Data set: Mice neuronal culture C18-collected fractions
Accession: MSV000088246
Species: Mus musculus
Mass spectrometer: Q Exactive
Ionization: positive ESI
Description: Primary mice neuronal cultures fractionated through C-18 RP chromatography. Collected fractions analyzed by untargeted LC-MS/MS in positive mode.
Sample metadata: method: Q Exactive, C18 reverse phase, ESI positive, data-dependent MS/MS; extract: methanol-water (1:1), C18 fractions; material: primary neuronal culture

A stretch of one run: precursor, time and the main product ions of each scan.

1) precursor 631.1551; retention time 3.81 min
peak_list <- data.frame(mz = c(106.9981, 114.0370, 151.9835, 153.9992, 160.0426, 176.0375, 176.0707, 206.0304, 208.0095, 217.0640, 220.0421, 251.0517, 297.0572, 298.0607, 426.1145, 472.1206),
  intensity = c(47, 70, 64, 85, 384, 209, 76, 142, 73, 142, 63, 184, 999, 64, 54, 79))

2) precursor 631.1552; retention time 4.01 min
peak_list <- data.frame(mz = c(114.0371, 120.0112, 151.9832, 153.9990, 160.0426, 176.0375, 176.0706, 206.0302, 208.0094, 217.0640, 220.0427, 251.0517, 269.0620, 297.0571, 426.1140, 472.1208),
  intensity = c(93, 44, 43, 103, 355, 221, 92, 144, 63, 100, 47, 173, 41, 999, 44, 65))

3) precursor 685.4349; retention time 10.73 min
peak_list <- data.frame(mz = c(123.0415, 145.0233, 158.9640, 193.9080, 223.1039, 226.9516, 266.9451, 279.8660, 312.9251, 312.9383, 312.9528, 312.9680, 312.9835, 393.3961, 531.6454, 545.3600, 608.9145, 685.4343),
  intensity = c(237, 63, 123, 55, 63, 98, 53, 59, 64, 134, 118, 90, 68, 53, 63, 59, 63, 999))
